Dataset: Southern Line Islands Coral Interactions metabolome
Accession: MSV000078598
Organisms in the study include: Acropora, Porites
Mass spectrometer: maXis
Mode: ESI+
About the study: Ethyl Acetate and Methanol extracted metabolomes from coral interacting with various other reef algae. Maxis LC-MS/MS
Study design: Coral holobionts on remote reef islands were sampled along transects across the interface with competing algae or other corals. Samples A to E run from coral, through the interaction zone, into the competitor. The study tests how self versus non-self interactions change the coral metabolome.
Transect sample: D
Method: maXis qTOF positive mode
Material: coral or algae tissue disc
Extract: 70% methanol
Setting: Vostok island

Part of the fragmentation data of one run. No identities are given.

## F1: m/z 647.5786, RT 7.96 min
644.528	8
612.538	5
558.479	5
552.503	5
535.484	5
507.379	5
479.483	5
424.463	5
417.321	7
395.405	7
379.454	7
365.312	5
362.354	5
362.291	6
361.314	7
361.281	20
349.277	8
348.263	5
345.267	12
344.274	42
343.425	5
343.269	100
336.229	7
328.291	6
327.288	17
295.248	5
293.196	5
291.209	6
283.165	5
246.243	6
214.172	5
207.189	6
191.081	6
189.091	7
149.163	7
101.114	5

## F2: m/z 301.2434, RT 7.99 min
292.151	15
239.115	30
230.982	45
230.097	43
215.152	27
206.136	45
203.064	40
202.087	33
201.072	35
197.126	24
186.174	100
185.157	49
184.175	44
176.110	47
173.169	40
171.137	38
169.994	45
167.074	31
161.181	44
159.146	45
156.112	23
153.156	35
145.140	46
136.150	33
134.086	37
133.134	28
130.103	38
120.048	49
119.110	41
93.090	45
88.971	41

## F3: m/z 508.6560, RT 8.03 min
508.656	100
455.364	10
435.437	11
419.397	11
403.298	10
389.402	11
382.952	9
363.408	9
349.292	10
343.268	10
336.233	10
300.253	9
292.299	10
279.189	9
265.139	11
264.145	10
259.190	13
253.198	9
233.179	12
215.210	12
209.197	9
205.174	9
198.133	10
197.126	11
184.121	11
179.102	9
157.133	11
153.127	10
149.170	9
137.167	9
136.108	12
135.109	9
131.113	9
120.085	10
116.086	9
104.135	14

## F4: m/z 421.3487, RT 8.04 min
419.366	66
419.266	24
412.945	25
402.459	26
389.300	22
368.262	28
367.293	29
365.261	36
359.397	32
350.294	24
309.213	30
307.155	23
297.122	23
287.252	23
287.195	24
271.228	32
270.920	22
259.241	28
259.158	24
247.256	26
220.212	30
181.124	24
171.101	38
161.171	22
153.087	100
137.125	26
137.094	32
128.097	22
125.086	26
121.128	54
121.088	28
113.021	24
99.002	27
96.112	24
95.109	24
95.069	24

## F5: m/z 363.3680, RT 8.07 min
343.329	32
343.264	100
299.253	42
289.209	32
275.266	32
265.139	37
241.101	32
232.109	32
223.139	32
223.086	34
220.079	45
209.053	32
207.115	32
205.034	35
202.205	38
193.059	40
189.017	31
185.051	39
181.189	33
181.036	34
179.182	87
177.037	33
171.044	32
147.148	35
142.011	36
133.026	44
132.107	37
131.111	32
124.112	32
122.999	33
119.108	34
109.091	48
105.035	32
104.990	38
102.976	34
69.029	42

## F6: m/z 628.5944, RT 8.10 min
625.490	50
573.529	46
490.965	43
449.893	48
430.190	45
429.377	43
385.351	45
383.817	54
383.252	43
376.395	45
371.324	44
361.289	75
359.292	67
349.287	98
344.283	52
343.265	100
328.296	64
327.291	83
319.230	42
294.230	58
293.288	54
291.280	47
285.235	59
274.836	44
251.257	58
250.230	45
237.161	43
215.193	51
179.219	43
177.155	42
158.140	44
155.042	49
141.123	43
110.123	45
108.113	45
95.106	44

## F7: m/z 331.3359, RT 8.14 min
316.204	50
287.276	49
272.193	42
259.209	41
241.256	48
207.183	47
205.203	37
203.220	41
203.177	40
196.126	39
195.102	47
189.075	43
171.117	46
169.144	46
163.178	44
163.145	54
161.168	40
154.091	38
147.149	37
147.111	42
137.164	41
137.127	42
134.137	40
133.129	42
131.111	38
128.084	38
126.042	39
123.149	40
121.128	41
119.111	42
117.094	44
110.998	45
109.087	47
105.091	100
99.069	36
91.073	93

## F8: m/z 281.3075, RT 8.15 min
245.126	38
231.997	42
207.163	46
207.143	37
201.114	46
199.194	37
195.116	30
189.083	33
176.189	40
175.957	33
172.152	39
170.955	38
167.117	46
161.165	100
154.938	47
153.078	60
152.097	47
135.148	60
131.034	59
129.097	48
127.151	30
124.030	34
123.147	59
123.107	49
121.143	68
121.122	43
119.112	45
118.986	39
117.092	54
109.121	51
109.090	46
107.103	40
105.096	54
98.976	35
95.107	49
65.990	41

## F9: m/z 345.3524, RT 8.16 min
343.314	38
331.346	60
320.269	38
318.221	41
317.266	38
303.250	37
297.246	48
279.256	49
279.153	53
278.266	35
265.250	44
235.008	41
207.103	48
193.200	47
189.108	41
187.093	44
179.178	89
176.948	39
173.114	45
171.157	51
169.864	76
161.130	47
147.145	45
146.091	62
137.122	45
135.153	55
134.098	53
133.127	35
131.031	49
123.103	45
119.108	100
117.096	44
107.109	46
105.093	81
98.992	38
86.881	43

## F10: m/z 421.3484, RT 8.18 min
421.345	50
419.359	100
389.351	34
388.126	37
369.283	39
365.441	37
361.314	50
355.097	36
346.189	42
341.248	39
331.327	40
331.297	43
311.229	46
309.329	38
309.194	40
293.251	42
291.267	43
261.281	36
237.238	41
227.177	38
217.095	42
179.028	42
156.080	44
155.042	78
153.088	56
150.979	36
149.165	40
149.058	46
149.022	50
147.152	61
138.066	40
124.072	55
123.143	42
111.111	41
99.003	40
95.108	35

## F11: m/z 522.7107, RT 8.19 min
522.711	100
520.664	26
520.515	17
519.598	14
504.263	14
492.373	18
462.459	15
459.374	14
435.379	14
428.372	14
389.229	14
371.236	19
369.298	17
351.300	13
326.246	14
313.262	14
308.965	15
307.256	14
298.238	16
280.141	15
278.242	15
266.171	14
254.215	17
243.990	14
237.189	18
231.978	18
229.252	16
221.171	15
219.182	15
212.196	14
207.129	16
201.205	14
193.161	14
157.116	14
141.118	16
112.100	13

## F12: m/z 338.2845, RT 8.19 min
293.285	44
248.192	40
224.140	44
204.140	34
181.119	34
180.124	44
178.153	41
177.158	39
175.187	66
175.158	38
174.161	53
170.123	43
169.136	37
168.117	38
163.185	39
155.121	35
152.094	39
143.023	56
142.111	36
130.091	37
129.099	100
128.093	77
125.085	42
123.147	42
123.107	46
121.125	51
120.103	56
116.077	40
115.099	35
111.063	34
110.138	36
109.121	35
107.109	36
97.122	40
61.908	50
48.053	41

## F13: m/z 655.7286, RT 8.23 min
653.610	4
653.549	4
653.499	8
638.539	4
601.597	4
593.375	5
524.236	4
491.570	4
403.388	5
403.362	7
387.311	4
376.399	9
366.424	5
352.305	4
340.364	37
339.362	100
337.232	7
337.194	4
336.342	4
336.296	11
335.290	7
331.317	4
311.289	4
307.179	4
304.288	5
278.271	10
277.171	4
264.162	4
252.748	4
212.196	4
169.123	4
149.165	4
144.098	4
125.139	4
119.112	5
79.095	4

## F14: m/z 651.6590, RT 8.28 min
577.602	6
565.307	7
498.403	6
462.263	8
442.284	9
431.264	12
403.418	6
403.302	8
369.165	7
349.292	6
347.227	7
346.278	7
345.313	8
344.207	7
340.375	10
340.360	11
339.361	83
336.861	8
336.293	47
335.292	100
334.152	8
333.343	11
333.269	8
313.238	7
286.174	7
280.958	9
278.275	11
262.211	6
255.210	7
235.173	7
232.218	6
217.136	8
140.066	8
126.884	9
114.083	6
106.971	8

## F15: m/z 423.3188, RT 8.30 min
423.315	100
421.363	20
388.142	25
385.359	22
377.309	20
363.291	22
358.394	21
347.279	22
318.352	26
277.247	21
271.228	26
263.224	26
253.210	32
252.153	27
236.151	19
221.104	19
219.978	22
209.119	21
205.237	21
202.936	26
201.165	22
199.995	22
193.189	19
179.105	30
177.831	20
176.147	19
171.100	36
165.168	20
162.140	25
151.177	22
151.001	24
139.141	22
119.110	22
111.074	24
99.006	23
60.023	22

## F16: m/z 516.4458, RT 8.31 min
513.910	29
503.147	28
500.422	34
497.293	28
469.407	43
458.406	28
456.406	32
447.275	32
404.290	78
398.961	27
372.399	27
362.305	29
346.264	41
345.286	27
337.153	26
336.346	31
321.303	32
298.238	29
288.989	29
269.144	29
268.329	25
259.113	29
249.182	34
248.179	100
235.184	31
230.166	43
225.175	27
220.203	27
219.144	26
199.065	25
196.096	29
164.113	27
161.128	30
137.125	32
121.093	32
72.007	25

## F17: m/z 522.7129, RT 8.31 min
522.710	100
520.481	10
485.314	9
477.436	10
476.771	9
456.359	11
454.337	9
425.374	9
424.348	11
405.380	9
377.398	10
361.881	14
330.325	9
317.284	10
310.741	11
309.231	9
303.365	10
279.189	10
276.148	9
249.968	13
241.191	9
236.195	11
235.219	9
235.182	10
208.153	10
207.083	9
197.109	10
194.133	11
179.142	11
177.089	13
163.183	9
163.112	10
137.085	11
125.132	10
123.061	9
121.128	9

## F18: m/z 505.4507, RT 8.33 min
505.447	100
503.507	41
503.446	89
502.468	30
487.325	27
444.409	37
442.485	31
439.287	25
435.309	26
430.451	28
418.387	27
403.342	25
392.284	40
391.402	25
388.323	41
360.315	26
331.364	27
309.199	26
305.233	26
292.253	28
265.159	28
245.217	25
236.180	41
235.182	25
209.163	34
208.179	31
205.191	36
197.112	27
190.160	28
182.085	27
177.129	25
165.127	25
162.094	26
159.143	28
123.070	25
109.125	25

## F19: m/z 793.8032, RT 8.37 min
790.687	12
572.576	12
569.474	11
555.056	11
509.673	11
475.520	12
473.435	11
433.363	20
409.404	19
409.317	10
408.401	26
407.390	12
405.424	11
402.415	13
389.284	10
377.294	12
362.380	20
340.256	12
339.363	11
312.248	12
302.083	12
266.231	22
259.225	10
251.241	11
250.232	100
237.212	12
222.230	16
221.221	94
185.113	13
184.116	14
178.163	13
175.163	15
150.117	11
150.059	11
130.151	11
113.124	14

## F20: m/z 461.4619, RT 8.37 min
459.452	78
459.339	51
453.325	59
444.463	81
443.454	95
435.314	75
431.211	43
421.425	46
420.339	47
417.303	79
404.406	43
401.397	71
395.363	42
393.383	44
385.281	42
377.267	42
373.428	41
356.344	58
339.363	47
336.350	100
335.310	45
334.349	45
321.185	46
305.313	48
302.201	43
283.295	43
281.199	50
261.136	62
260.181	42
257.035	44
242.116	43
202.140	42
181.100	50
177.200	42
149.131	49
123.103	49

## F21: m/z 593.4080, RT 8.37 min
593.408	100
591.496	25
591.389	20
590.506	15
580.183	10
547.261	12
534.358	11
485.350	10
467.395	14
447.359	11
441.326	11
439.300	11
430.401	11
419.291	12
412.375	11
393.245	11
339.380	10
338.324	12
332.292	12
302.274	10
301.278	13
295.259	12
279.256	11
279.211	18
277.204	16
275.186	12
269.174	15
237.173	12
225.196	10
217.175	12
193.203	12
163.186	11
149.165	10
145.102	15
121.128	10
113.088	10

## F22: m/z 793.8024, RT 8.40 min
741.436	13
555.300	13
504.447	14
495.426	12
461.467	11
460.330	13
451.376	13
445.479	12
439.325	11
431.347	11
410.352	13
409.292	12
409.232	12
408.403	28
407.382	14
407.294	14
406.376	17
363.378	13
333.196	12
331.298	13
319.266	11
313.276	14
266.230	25
260.226	11
251.230	19
250.231	52
237.213	11
236.214	29
223.175	10
222.229	19
221.220	100
211.205	13
184.110	23
165.045	13
156.127	13
122.078	14

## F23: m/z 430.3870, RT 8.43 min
430.384	56
428.487	48
428.439	67
413.252	44
400.210	47
375.404	85
375.051	54
374.396	61
371.305	51
371.275	49
365.289	53
356.336	47
340.337	44
319.236	51
318.231	46
294.165	56
291.304	57
287.212	57
269.164	52
262.253	44
247.128	56
213.087	44
209.024	54
205.140	43
199.157	48
199.056	43
193.203	53
187.147	53
163.110	67
158.997	66
151.148	63
139.882	54
138.129	65
136.092	58
135.142	44
135.014	100

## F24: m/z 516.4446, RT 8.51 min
516.444	100
514.520	9
499.481	11
461.463	10
457.412	10
456.404	34
448.454	9
442.330	9
404.293	40
403.402	14
371.308	25
363.367	9
355.330	9
344.259	18
315.231	9
312.773	11
293.237	9
267.198	12
266.196	36
262.208	9
261.175	9
249.185	12
248.185	26
238.217	11
220.181	11
202.166	16
189.198	10
176.076	10
167.174	9
147.154	9
137.088	9
132.114	9
123.138	13
107.105	11
105.112	9
83.014	10

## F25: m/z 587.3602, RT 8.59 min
587.357	100
585.623	10
585.570	9
585.518	9
584.429	7
584.049	8
582.564	7
550.516	7
543.348	8
530.576	7
528.346	13
527.337	23
527.234	8
517.400	7
513.328	8
505.498	8
438.279	7
436.301	8
415.384	6
387.331	7
355.300	6
347.398	6
323.319	6
317.206	8
298.218	7
281.165	7
275.183	6
273.200	7
263.186	9
251.184	8
235.186	8
204.160	7
178.139	7
171.156	7
157.146	7
139.106	7

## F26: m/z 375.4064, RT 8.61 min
375.404	49
373.298	39
373.264	18
358.361	12
355.311	20
341.241	18
340.293	19
337.252	19
333.225	16
323.233	20
319.255	18
315.221	20
311.328	14
308.220	23
305.716	12
283.131	20
277.211	19
259.139	13
255.114	19
252.957	17
248.968	16
233.208	20
221.181	19
220.974	15
209.133	24
199.070	21
179.176	32
178.137	22
177.203	21
173.127	24
172.066	20
164.189	24
155.044	100
149.121	14
107.109	23
99.005	38

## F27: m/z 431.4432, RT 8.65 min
429.405	62
429.307	66
413.394	67
401.330	53
379.299	69
376.374	67
374.326	81
373.318	59
372.374	67
372.296	58
371.331	53
366.344	72
365.320	56
351.312	70
341.285	53
339.357	55
330.810	67
309.203	59
281.225	56
266.252	100
257.185	59
245.133	59
245.086	69
236.745	78
236.178	56
232.021	69
207.137	88
205.157	58
203.104	81
193.144	52
189.124	81
178.062	61
163.110	77
149.138	67
135.012	67
114.119	77

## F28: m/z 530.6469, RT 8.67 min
530.645	100
528.526	49
528.456	41
516.377	33
515.522	35
508.487	35
487.503	35
485.461	37
473.469	35
469.515	39
447.414	35
444.472	43
423.381	42
400.302	33
393.324	46
378.323	33
371.336	36
333.240	73
320.911	33
290.252	33
283.181	44
279.243	45
231.146	67
223.146	38
221.122	42
220.782	33
209.110	42
197.104	33
177.146	44
165.127	33
151.185	43
137.087	85
126.127	38
107.122	42
73.060	45
46.073	36

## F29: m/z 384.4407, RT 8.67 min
382.430	22
366.317	23
365.240	23
346.290	21
329.356	25
317.245	35
316.294	21
297.239	39
287.235	19
268.195	25
251.148	23
241.154	34
234.179	20
229.147	28
226.177	25
224.205	19
219.135	22
200.195	21
199.014	30
192.180	28
191.147	27
190.089	23
181.124	30
163.182	25
141.916	28
137.162	21
131.022	23
130.081	23
121.086	32
116.092	20
110.124	34
109.123	100
107.106	25
101.006	30
99.099	29
99.077	29

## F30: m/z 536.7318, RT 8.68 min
536.731	100
534.513	8
534.446	8
499.488	10
492.413	10
487.457	8
483.517	8
473.391	8
469.372	9
424.303	10
423.446	25
423.315	8
417.307	9
389.378	9
366.349	12
352.305	8
348.720	8
344.407	8
319.285	12
310.380	8
299.133	8
295.204	10
294.240	9
276.184	8
267.195	8
245.098	9
219.152	8
212.106	8
209.159	10
205.205	9
195.111	8
193.125	8
177.097	8
167.138	8
163.150	18
123.065	8

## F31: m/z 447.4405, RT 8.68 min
447.435	55
445.436	100
445.382	27
445.324	29
430.446	24
419.369	29
405.231	26
401.358	25
389.382	29
389.319	31
387.367	25
362.358	31
359.315	31
359.288	30
331.360	28
327.725	25
321.239	26
319.298	27
300.259	26
294.244	30
283.215	25
278.196	25
275.302	31
251.250	30
245.126	27
235.145	27
219.188	32
211.118	27
188.167	26
185.122	38
179.028	29
163.153	35
159.156	29
147.075	24
135.007	25
123.063	26

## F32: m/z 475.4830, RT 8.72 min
473.505	100
473.467	89
460.364	36
432.460	39
419.418	34
417.394	35
416.443	50
415.306	35
397.281	33
389.327	41
384.262	34
373.318	35
365.320	43
356.254	39
350.201	40
348.337	37
339.119	33
300.287	36
288.093	33
275.186	33
257.131	37
256.177	39
249.238	37
242.122	48
237.167	33
234.130	39
221.178	40
195.177	39
191.218	42
189.171	32
164.953	32
163.148	33
148.068	39
144.104	47
123.090	34
113.050	39

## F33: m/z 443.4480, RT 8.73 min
443.444	100
441.450	64
428.326	29
403.370	29
403.341	30
402.331	27
401.336	28
394.442	33
346.349	30
343.303	26
333.360	28
332.372	28
331.299	27
315.228	28
304.249	29
296.337	28
285.178	29
255.124	31
255.022	25
253.190	33
251.118	30
247.137	25
230.982	25
223.178	29
223.145	34
221.128	30
206.199	29
192.222	29
191.221	28
185.151	30
150.132	29
135.079	32
124.144	37
111.105	30
109.123	24
108.071	29

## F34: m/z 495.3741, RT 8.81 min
495.373	100
493.431	12
493.400	13
470.909	8
439.304	8
433.110	10
428.421	8
425.353	8
424.319	8
409.357	8
385.371	8
373.291	9
367.320	9
367.274	7
367.247	8
362.415	8
351.245	7
351.177	8
320.191	8
291.298	8
276.118	8
257.316	8
256.319	8
247.191	9
220.986	8
219.208	11
209.165	10
193.167	9
172.152	8
159.003	15
153.083	9
141.130	8
135.109	8
130.019	8
109.088	9
63.927	10

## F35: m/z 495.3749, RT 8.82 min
495.379	100
493.058	18
492.428	16
474.349	13
466.346	15
459.920	15
422.305	12
409.337	18
406.426	11
385.339	14
379.411	11
335.321	11
321.239	13
319.251	13
317.160	12
307.187	11
299.932	12
290.161	12
263.221	11
256.318	31
249.172	11
240.891	12
229.153	12
223.145	11
218.119	13
209.194	12
205.200	11
203.231	12
187.188	12
167.102	12
158.997	24
151.197	12
127.101	11
123.145	11
113.084	11
93.090	12

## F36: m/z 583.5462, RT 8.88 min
581.468	86
547.569	68
537.291	65
513.513	73
488.424	70
470.399	67
432.431	64
432.303	67
415.335	64
333.356	67
309.258	64
288.738	70
267.182	74
249.175	65
241.212	65
237.180	64
234.731	62
227.229	62
227.003	64
221.208	76
218.202	70
215.160	100
206.239	73
199.186	85
197.170	64
193.241	76
188.197	77
185.174	62
176.081	86
171.151	67
135.142	65
123.146	70
111.101	64
109.123	64
109.088	64
91.003	89

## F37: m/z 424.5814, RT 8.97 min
422.347	79
405.496	79
404.427	64
389.308	68
387.460	59
386.270	59
381.356	62
375.348	66
371.306	66
363.295	68
311.310	61
295.211	73
291.158	61
288.154	68
285.181	59
265.033	84
255.203	98
242.971	62
234.234	73
225.044	68
222.955	64
218.131	62
203.160	84
193.180	75
193.131	100
165.157	64
161.166	59
158.992	57
156.087	68
137.125	59
131.029	84
127.162	62
121.134	79
117.094	86
109.127	73
104.129	73

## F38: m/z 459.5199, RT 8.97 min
457.468	76
445.458	71
441.430	71
422.194	78
417.382	76
407.347	93
403.290	89
397.301	80
393.261	100
387.417	69
386.368	80
375.351	67
369.272	84
358.372	98
351.054	69
349.386	84
333.341	80
333.251	75
329.309	84
315.295	67
291.300	73
283.114	80
275.226	69
209.073	75
195.145	80
193.117	75
181.087	69
177.121	84
173.164	71
161.007	87
157.086	65
156.112	96
155.104	65
129.079	76
115.104	93
95.133	84

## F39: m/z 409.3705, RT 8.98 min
407.422	64
407.366	69
407.332	100
404.495	51
349.371	63
337.746	52
322.782	61
315.122	84
309.382	55
308.699	54
305.205	60
301.212	57
296.268	69
293.207	66
276.297	57
274.985	82
247.300	63
233.163	63
223.137	61
203.212	57
202.172	55
195.086	61
179.142	52
179.103	55
172.168	54
167.179	64
164.090	64
159.156	55
158.992	78
149.134	70
146.889	64
140.044	67
137.034	55
123.123	57
123.065	60

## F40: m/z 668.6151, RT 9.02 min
668.613	90
666.592	19
665.564	29
633.990	19
611.480	19
583.563	19
579.555	19
567.529	23
553.383	18
483.195	18
473.409	19
471.324	17
444.984	17
441.255	20
380.331	21
343.063	18
337.925	18
332.009	19
321.232	26
319.219	17
309.343	18
309.214	16
291.274	31
290.274	100
281.199	19
272.262	26
253.201	20
233.233	21
227.001	19
219.102	17
210.110	17
207.074	22
191.053	23
164.118	19
157.133	21
123.070	19
